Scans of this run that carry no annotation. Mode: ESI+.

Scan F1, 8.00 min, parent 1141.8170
Mass|Abundance %
226.9556|7
362.9301|6
382.3486|5
401.9462|6
533.3687|5
599.4243|5
633.4377|5
883.4736|5
1139.7426|5
1141.8169|100

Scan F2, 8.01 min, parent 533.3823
Mass|Abundance %
249.1066|12
267.1035|4
276.1224|4
313.3450|5
315.2982|4
325.2698|4
362.0700|4
380.2433|4
531.3795|13
533.3788|100

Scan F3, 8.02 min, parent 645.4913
Mass|Abundance %
329.2269|4
345.2395|5
347.2212|6
349.1949|5
391.2481|6
401.3062|5
642.3853|4
643.4516|8
643.4768|13
645.4892|100

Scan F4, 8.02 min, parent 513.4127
Mass|Abundance %
107.0865|8
167.1070|8
227.1878|9
256.7395|9
261.1444|17
336.8076|7
347.3112|7
431.3118|8
496.1533|9
513.4130|100

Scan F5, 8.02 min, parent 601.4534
Mass|Abundance %
249.1022|16
277.1759|18
333.1678|19
345.2021|100
346.2070|25
347.2186|17
362.2176|20
533.3798|30
534.3825|19
599.4385|37

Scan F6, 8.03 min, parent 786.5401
Mass|Abundance %
78.0561|9
226.9559|11
430.9113|12
533.3851|21
719.5341|11
783.5298|23
783.6100|16
784.1973|11
784.5326|23
786.5390|100

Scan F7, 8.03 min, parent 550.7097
Mass|Abundance %
207.1084|15
239.1272|34
283.0668|14
296.7688|16
374.1759|14
545.7439|20
547.3848|22
548.3985|24
548.4364|29
550.7109|100

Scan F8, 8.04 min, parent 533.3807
Mass|Abundance %
249.1197|3
275.1214|4
279.1592|4
313.2852|3
318.7716|3
338.8214|3
456.8763|3
466.4575|4
531.3622|4
533.3797|100

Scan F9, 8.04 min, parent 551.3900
Mass|Abundance %
121.0968|11
177.1280|11
239.1251|18
253.1737|9
269.1729|9
292.1961|10
305.0683|10
313.2818|9
321.1977|10
551.3925|100

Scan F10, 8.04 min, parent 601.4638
Mass|Abundance %
96.0420|4
333.1744|4
343.1940|4
345.2035|10
346.2122|5
533.3918|4
534.3949|4
599.4553|11
599.9436|4
601.4633|100

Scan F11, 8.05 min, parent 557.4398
Mass|Abundance %
109.0732|4
182.1367|3
226.9553|3
249.1147|3
301.1424|9
305.1656|3
317.1801|7
318.1767|4
555.4157|4
557.4395|100

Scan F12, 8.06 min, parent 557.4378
Mass|Abundance %
109.0650|4
165.0078|4
301.1464|14
302.1453|4
303.1532|6
305.1748|5
317.1797|7
491.3239|4
555.4102|8
557.4376|100

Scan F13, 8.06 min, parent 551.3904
Mass|Abundance %
80.9801|10
145.9632|9
209.1403|10
239.1244|36
295.1572|11
296.2382|10
314.2793|11
549.3904|24
549.4213|10
551.3869|100

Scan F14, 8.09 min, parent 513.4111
Mass|Abundance %
158.9666|5
159.1246|6
235.1239|6
259.1219|5
277.1783|5
293.0975|7
322.7640|5
463.4454|5
511.4011|10
513.4104|100

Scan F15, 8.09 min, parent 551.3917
Mass|Abundance %
107.0865|18
166.0592|18
239.1266|33
295.1471|22
298.3501|41
299.1672|17
301.1733|17
415.2715|22
549.4111|20
551.3882|100

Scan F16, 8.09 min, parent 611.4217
Mass|Abundance %
226.9546|4
411.3546|4
608.4437|3
608.7550|12
609.0847|20
609.3140|5
609.4272|9
609.4741|4
609.7568|9
611.4225|100

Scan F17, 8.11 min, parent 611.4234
Mass|Abundance %
359.1826|2
359.2223|2
411.3528|1
608.4542|5
608.7518|7
609.0854|9
609.3425|2
609.4224|6
609.7533|2
611.4239|100

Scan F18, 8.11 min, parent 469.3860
Mass|Abundance %
111.0783|5
158.9693|6
210.1330|7
311.0018|5
394.2722|5
405.1256|5
423.2473|5
466.2499|5
467.3773|6
469.3849|100

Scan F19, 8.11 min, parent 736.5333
Mass|Abundance %
226.9551|18
233.0754|21
415.2667|15
501.3230|13
663.4494|13
719.5110|18
733.5184|13
734.4900|23
734.5212|20
736.5267|100

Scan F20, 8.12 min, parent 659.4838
Mass|Abundance %
361.2447|14
377.1828|13
401.2336|99
402.2245|16
403.2465|100
404.2522|37
405.2256|21
656.4807|14
657.4680|43
659.4842|60

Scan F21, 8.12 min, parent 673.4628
Mass|Abundance %
261.1495|33
303.1613|22
317.1719|56
318.1771|25
417.2237|91
418.2276|20
419.2378|32
671.4652|27
671.5084|24
673.4667|100

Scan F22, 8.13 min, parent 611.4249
Mass|Abundance %
317.1776|1
607.9278|1
608.3064|1
608.4490|1
608.7496|2
609.0865|4
609.4232|3
609.7509|1
609.8140|1
611.4240|100

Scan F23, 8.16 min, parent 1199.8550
Mass|Abundance %
226.9626|6
265.9693|9
331.1206|5
392.1700|5
401.9419|7
601.4412|5
614.4047|5
721.8494|5
725.3531|6
1199.8480|100

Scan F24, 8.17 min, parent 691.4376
Mass|Abundance %
215.0725|67
226.9541|59
251.0898|100
431.2719|79
432.3040|45
629.4896|41
687.4711|62
688.4821|59
689.4750|89
689.5082|85

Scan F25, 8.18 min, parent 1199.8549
Mass|Abundance %
129.9892|12
214.9688|7
226.9529|12
293.0910|8
317.1634|8
437.2797|7
447.9011|8
566.9111|9
1197.8201|8
1199.8538|100

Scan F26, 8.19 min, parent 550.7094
Mass|Abundance %
123.0479|10
196.1145|12
204.8681|10
230.9259|10
291.1866|12
481.3561|20
482.3732|11
547.3936|38
548.4033|32
550.7100|100

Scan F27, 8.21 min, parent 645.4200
Mass|Abundance %
361.2057|35
362.2051|22
611.4249|95
611.9271|52
612.4252|42
612.9225|25
642.4531|28
643.3767|17
643.4537|100
643.5573|17

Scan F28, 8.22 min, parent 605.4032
Mass|Abundance %
161.0611|42
179.0686|27
225.0758|26
321.1277|31
347.2181|24
348.2409|37
545.3834|39
602.4349|27
603.4311|65
605.4000|100

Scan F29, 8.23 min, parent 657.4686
Mass|Abundance %
211.0971|17
233.0823|31
262.1441|16
384.2361|19
399.2206|44
401.2293|99
402.2373|35
655.4406|25
655.4815|21
657.4693|100

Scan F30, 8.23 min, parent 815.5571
Mass|Abundance %
226.9527|86
365.1277|33
505.3942|39
573.4055|45
750.5520|29
812.0802|37
812.5825|52
813.3426|67
813.5817|100
814.0570|44

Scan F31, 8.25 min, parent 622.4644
Mass|Abundance %
93.0738|5
158.9640|5
299.0993|5
335.1806|8
336.1846|7
343.1875|5
359.3920|5
619.4563|16
620.4543|9
622.4631|100

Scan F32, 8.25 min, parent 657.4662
Mass|Abundance %
211.0872|21
226.9518|19
233.0781|21
317.1763|16
399.2115|23
401.2292|65
402.2416|21
404.2475|23
655.4423|32
657.4681|100

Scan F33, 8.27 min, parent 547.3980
Mass|Abundance %
62.8898|9
131.8878|10
243.1465|9
261.1452|12
263.1566|15
314.2043|10
315.0332|10
437.0171|9
545.3972|24
547.3935|100

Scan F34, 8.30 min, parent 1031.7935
Mass|Abundance %
233.1147|48
235.1288|27
517.3875|100
518.3890|25
520.4061|25
535.3961|23
537.3952|27
1027.6954|22
1029.6606|28
1029.7177|20

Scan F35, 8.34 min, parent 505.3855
Mass|Abundance %
109.0648|10
164.9131|9
279.1489|11
304.9117|9
374.1446|11
397.1631|10
447.3453|9
461.3796|9
503.3568|19
505.3826|100

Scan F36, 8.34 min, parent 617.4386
Mass|Abundance %
226.9527|7
309.2047|7
331.1443|9
333.1663|53
334.1768|11
335.1766|12
361.1993|8
615.4193|18
615.4885|7
617.4367|100

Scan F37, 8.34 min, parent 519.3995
Mass|Abundance %
151.1056|15
217.1225|23
233.1157|100
234.1254|18
235.1299|43
317.9091|13
408.2372|17
421.2483|14
447.3874|15
517.3810|29

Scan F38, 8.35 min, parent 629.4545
Mass|Abundance %
173.1521|64
174.1523|37
185.1309|64
345.2013|70
371.2357|45
561.4357|40
626.4399|41
626.9307|46
627.4481|47
629.4473|100

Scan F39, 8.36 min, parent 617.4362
Mass|Abundance %
149.1346|9
240.9544|11
265.1080|13
307.1890|8
331.1491|9
333.1695|29
614.4427|9
615.4294|21
615.9266|10
617.4350|100

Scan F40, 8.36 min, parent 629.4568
Mass|Abundance %
115.1133|44
173.1560|100
214.1541|43
311.2232|46
345.2014|72
347.1999|41
625.4301|38
626.9280|45
627.4555|78
627.4612|88

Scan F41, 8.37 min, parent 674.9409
Mass|Abundance %
226.9526|17
265.9635|13
417.2227|14
640.4432|100
640.9445|93
641.4466|35
641.9391|14
642.4470|13
671.4673|20
672.5126|12

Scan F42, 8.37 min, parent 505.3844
Mass|Abundance %
129.9991|12
213.1675|11
216.9323|12
244.1398|9
264.1719|10
351.2356|12
371.1526|12
445.2913|10
449.3457|9
505.3830|100

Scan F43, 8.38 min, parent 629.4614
Mass|Abundance %
173.1529|100
214.1530|44
231.1967|32
267.1571|41
345.2044|86
625.9231|49
626.4386|63
627.4549|78
627.7578|45
627.9438|38

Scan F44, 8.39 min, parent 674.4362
Mass|Abundance %
265.9622|10
317.1687|10
389.2191|8
417.2309|24
640.4431|98
640.9457|100
641.4487|24
641.9477|14
671.4578|16
672.4611|8

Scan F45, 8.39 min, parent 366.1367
Mass|Abundance %
159.9710|16
182.7866|21
208.1112|17
275.1665|14
307.1906|15
314.1762|18
347.2110|16
347.3185|15
364.2223|15
366.1364|100

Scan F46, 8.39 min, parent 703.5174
Mass|Abundance %
158.9656|17
226.9522|44
361.2368|13
362.9320|26
417.2176|15
419.2381|21
430.9442|17
700.4742|15
700.4924|12
701.4945|100

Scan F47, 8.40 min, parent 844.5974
Mass|Abundance %
226.9504|31
601.4697|27
619.4469|25
815.0780|24
841.5842|39
841.6777|23
842.5338|29
842.5794|51
842.8970|32
844.5880|100

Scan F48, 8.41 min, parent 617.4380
Mass|Abundance %
261.1451|6
331.1722|8
333.1680|9
334.1754|7
361.1967|6
363.2186|6
547.3881|7
614.4218|9
615.4318|12
617.4373|100

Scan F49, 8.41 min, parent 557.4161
Mass|Abundance %
119.0920|15
277.1331|24
301.1755|100
301.2426|13
302.1776|37
303.2086|13
305.0720|12
555.3858|12
555.4342|17
557.4172|29

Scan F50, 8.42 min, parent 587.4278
Mass|Abundance %
109.0983|12
307.1884|20
317.1725|100
318.1810|24
333.2170|11
347.2484|12
404.1895|16
585.4139|11
585.4624|19
587.4203|16

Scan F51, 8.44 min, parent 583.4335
Mass|Abundance %
147.0757|20
158.9619|27
198.2285|21
248.8360|23
255.2541|20
301.1761|30
302.1831|30
317.1753|30
581.4373|100
583.4387|21

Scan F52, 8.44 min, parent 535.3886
Mass|Abundance %
158.9659|50
176.1143|52
249.1309|50
249.1623|50
265.9609|48
277.1665|66
352.2173|54
480.3538|51
531.3837|50
533.4228|100

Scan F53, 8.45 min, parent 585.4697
Mass|Abundance %
301.1794|17
317.1643|57
319.1878|17
329.1998|23
331.1882|15
331.2267|18
345.2027|18
582.3898|15
582.8748|15
585.4639|100

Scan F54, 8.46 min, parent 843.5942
Mass|Abundance %
226.9534|11
265.9675|7
469.9185|8
815.0661|8
839.5566|7
840.5710|7
840.6220|7
841.5951|23
841.6788|11
843.5920|100

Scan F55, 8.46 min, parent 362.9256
Mass|Abundance %
120.8368|34
158.9640|100
197.0767|30
219.0526|27
226.9485|65
290.2013|27
290.3029|33
299.7435|29
361.2047|43
361.2593|40

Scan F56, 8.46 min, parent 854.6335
Mass|Abundance %
226.9492|12
265.9611|12
426.0056|8
601.3355|13
601.3770|13
603.3578|13
641.4521|10
682.9431|8
810.8102|9
854.6340|100

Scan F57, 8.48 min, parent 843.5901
Mass|Abundance %
226.9516|15
444.2397|6
777.5740|6
779.5893|7
839.6185|6
840.5439|7
840.6849|9
841.5880|18
841.6683|9
843.5916|100

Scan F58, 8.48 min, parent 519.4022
Mass|Abundance %
193.1245|13
227.9682|18
235.1310|100
236.1369|14
261.1495|15
270.3133|14
275.1440|15
516.3820|13
517.3937|20
519.4007|61

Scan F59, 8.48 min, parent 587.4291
Mass|Abundance %
235.1263|22
307.1898|61
317.1721|100
317.2135|15
318.1772|34
494.9192|18
519.3990|19
526.4626|16
585.4627|75
587.4248|40

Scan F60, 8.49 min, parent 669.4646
Mass|Abundance %
265.9638|10
283.2635|10
387.2245|9
391.2484|10
401.2306|13
417.2239|24
666.4567|15
667.4620|13
667.5289|10
669.4648|100

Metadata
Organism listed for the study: Homo sapiens
Mass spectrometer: maXis
Preparation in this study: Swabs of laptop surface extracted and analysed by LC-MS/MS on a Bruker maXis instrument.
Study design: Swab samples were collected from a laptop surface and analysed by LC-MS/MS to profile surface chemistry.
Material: laptop surface swab
Setting: laptop surface
Dataset: laptop v3
